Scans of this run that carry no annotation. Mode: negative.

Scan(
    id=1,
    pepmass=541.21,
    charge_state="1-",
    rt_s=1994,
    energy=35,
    peaks=[(199.09, 63), (361.32, 50), (379.22, 1000), (451.28, 158), (481.25, 89), (497.32, 40), (503.30, 67), (511.48, 43), (522.74, 30), (523.38, 81)]
)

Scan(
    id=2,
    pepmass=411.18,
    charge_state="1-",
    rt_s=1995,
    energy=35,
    peaks=[(365.21, 1000)]
)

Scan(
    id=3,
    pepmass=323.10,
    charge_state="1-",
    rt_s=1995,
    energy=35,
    peaks=[(100.89, 197), (112.99, 336), (142.99, 267), (160.98, 1000), (221.09, 181), (233.01, 827), (277.14, 390), (292.18, 234), (293.23, 281), (305.20, 382)]
)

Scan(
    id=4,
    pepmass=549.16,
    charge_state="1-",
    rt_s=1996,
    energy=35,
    peaks=[(369.11, 34), (387.37, 50), (425.20, 41), (429.37, 27), (439.12, 29), (459.89, 78), (503.18, 1000), (505.42, 35), (506.49, 27), (531.26, 87)]
)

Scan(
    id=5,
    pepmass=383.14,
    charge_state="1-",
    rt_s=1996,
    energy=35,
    peaks=[(142.96, 92), (178.94, 846), (203.03, 390), (262.99, 394), (293.14, 1000), (323.14, 187), (337.24, 210), (341.28, 62), (353.28, 193), (365.21, 55)]
)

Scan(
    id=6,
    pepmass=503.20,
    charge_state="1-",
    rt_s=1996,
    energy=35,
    peaks=[(179.06, 58), (203.06, 646), (299.13, 1000), (323.13, 143), (341.32, 114), (383.19, 189), (413.29, 199), (443.21, 109), (457.25, 36), (485.32, 51)]
)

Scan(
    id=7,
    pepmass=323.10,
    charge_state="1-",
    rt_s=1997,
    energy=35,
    peaks=[(100.94, 251), (112.96, 384), (143.03, 246), (160.93, 1000), (178.96, 203), (233.09, 825), (277.10, 407), (292.19, 258), (293.24, 294), (305.17, 391)]
)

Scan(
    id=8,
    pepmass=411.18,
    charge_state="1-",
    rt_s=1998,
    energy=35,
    peaks=[(365.28, 1000)]
)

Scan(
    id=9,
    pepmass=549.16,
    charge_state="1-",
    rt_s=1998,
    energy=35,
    peaks=[(386.19, 27), (414.53, 33), (444.72, 28), (457.11, 25), (458.61, 24), (459.33, 27), (487.40, 27), (503.20, 1000), (505.31, 42), (531.23, 36)]
)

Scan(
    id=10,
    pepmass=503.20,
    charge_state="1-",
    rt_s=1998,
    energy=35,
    peaks=[(159.03, 30), (179.00, 53), (203.12, 571), (299.15, 1000), (323.22, 110), (341.27, 89), (383.22, 83), (413.30, 216), (443.30, 62), (485.26, 50)]
)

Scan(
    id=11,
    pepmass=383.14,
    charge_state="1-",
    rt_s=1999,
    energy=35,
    peaks=[(161.02, 73), (173.07, 130), (179.02, 820), (203.13, 542), (263.09, 555), (293.14, 1000), (323.17, 165), (337.16, 155), (353.12, 143), (365.24, 135)]
)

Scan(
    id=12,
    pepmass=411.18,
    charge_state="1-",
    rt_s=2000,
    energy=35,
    peaks=[(365.20, 1000)]
)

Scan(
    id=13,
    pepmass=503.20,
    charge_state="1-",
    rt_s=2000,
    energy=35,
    peaks=[(160.99, 31), (178.99, 45), (203.11, 498), (299.14, 1000), (323.20, 154), (341.27, 74), (383.15, 103), (413.17, 173), (443.18, 47), (485.37, 55)]
)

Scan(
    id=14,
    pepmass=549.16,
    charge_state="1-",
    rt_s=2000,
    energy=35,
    peaks=[(345.25, 76), (349.31, 33), (368.73, 58), (387.09, 44), (458.82, 50), (488.50, 28), (489.31, 50), (495.60, 47), (503.29, 1000), (531.11, 44)]
)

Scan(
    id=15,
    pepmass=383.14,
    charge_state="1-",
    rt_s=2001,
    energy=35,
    peaks=[(142.95, 74), (178.94, 796), (203.03, 419), (221.14, 90), (263.01, 508), (293.11, 1000), (323.18, 141), (341.06, 70), (353.21, 82), (365.07, 193)]
)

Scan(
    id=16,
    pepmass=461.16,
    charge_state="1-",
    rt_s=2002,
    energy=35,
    peaks=[(142.94, 95), (161.02, 225), (178.95, 266), (221.13, 1000), (262.86, 169), (281.25, 65), (299.08, 744), (330.10, 192), (415.07, 82), (416.91, 76)]
)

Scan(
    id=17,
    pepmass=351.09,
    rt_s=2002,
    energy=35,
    peaks=[(143.09, 22), (178.90, 28), (305.11, 1000), (306.98, 30), (323.23, 31), (333.13, 32)]
)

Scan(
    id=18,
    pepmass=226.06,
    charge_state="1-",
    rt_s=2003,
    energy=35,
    peaks=[(95.90, 30), (124.96, 30), (130.21, 22), (164.05, 88), (178.97, 159), (180.02, 932), (182.14, 1000), (197.99, 88), (208.16, 151)]
)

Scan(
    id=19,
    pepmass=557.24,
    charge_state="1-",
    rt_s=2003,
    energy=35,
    peaks=[(217.13, 131), (353.07, 1000), (377.29, 147), (395.25, 495), (467.19, 186), (497.08, 211), (511.38, 841), (513.58, 167), (529.19, 115), (539.34, 228)]
)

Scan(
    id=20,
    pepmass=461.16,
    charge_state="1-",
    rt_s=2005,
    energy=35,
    peaks=[(161.08, 253), (178.91, 266), (221.07, 1000), (262.94, 146), (280.94, 161), (299.19, 774), (330.02, 73), (341.21, 73), (415.13, 122), (442.98, 116)]
)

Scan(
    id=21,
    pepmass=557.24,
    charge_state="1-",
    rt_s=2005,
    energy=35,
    peaks=[(335.11, 92), (341.29, 72), (353.12, 834), (395.36, 315), (437.21, 102), (467.22, 344), (497.49, 86), (511.32, 1000), (513.45, 106), (539.22, 254)]
)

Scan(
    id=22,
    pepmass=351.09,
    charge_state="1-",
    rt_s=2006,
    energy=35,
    peaks=[(179.04, 31), (261.14, 23), (305.09, 1000), (307.02, 34), (323.15, 39)]
)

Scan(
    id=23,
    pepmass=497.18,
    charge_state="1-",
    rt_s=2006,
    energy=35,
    peaks=[(173.07, 66), (317.14, 43), (335.23, 1000), (370.41, 33), (377.27, 66), (407.21, 133), (437.25, 136), (450.83, 48), (461.31, 420), (479.23, 34)]
)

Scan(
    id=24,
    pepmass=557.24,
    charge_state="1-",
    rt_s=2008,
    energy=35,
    peaks=[(353.26, 141), (361.07, 103), (377.23, 93), (395.24, 669), (461.22, 105), (467.09, 217), (479.32, 74), (497.37, 86), (511.21, 1000), (539.34, 118)]
)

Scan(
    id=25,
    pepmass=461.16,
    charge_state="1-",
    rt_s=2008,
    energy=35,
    peaks=[(160.86, 237), (179.13, 177), (221.07, 961), (281.17, 301), (299.10, 1000), (330.17, 165), (370.90, 352), (415.28, 255), (417.32, 150), (443.17, 225)]
)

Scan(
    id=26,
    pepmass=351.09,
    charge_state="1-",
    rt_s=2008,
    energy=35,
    peaks=[(113.01, 22), (143.04, 34), (178.96, 43), (275.04, 20), (305.04, 1000), (307.08, 36), (323.18, 52)]
)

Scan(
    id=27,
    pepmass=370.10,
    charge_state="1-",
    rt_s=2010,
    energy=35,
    peaks=[(323.21, 452), (324.14, 1000), (352.19, 21)]
)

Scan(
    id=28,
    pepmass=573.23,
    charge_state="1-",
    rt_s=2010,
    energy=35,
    peaks=[(527.29, 1000), (529.30, 33), (553.44, 21), (555.09, 108)]
)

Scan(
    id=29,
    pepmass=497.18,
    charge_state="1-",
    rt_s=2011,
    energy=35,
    peaks=[(173.10, 120), (317.19, 144), (335.12, 1000), (395.20, 46), (406.97, 202), (437.24, 127), (451.25, 79), (453.31, 64), (461.30, 194), (478.59, 49)]
)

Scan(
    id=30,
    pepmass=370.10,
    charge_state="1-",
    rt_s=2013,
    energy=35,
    peaks=[(169.05, 22), (323.10, 483), (324.13, 1000)]
)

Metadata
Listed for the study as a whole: food metagenome, blank sample
Mass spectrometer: LTQ-FT (Thermo Fisher Scientific)
Sample: food: Honey; organism: food metagenome
Dataset: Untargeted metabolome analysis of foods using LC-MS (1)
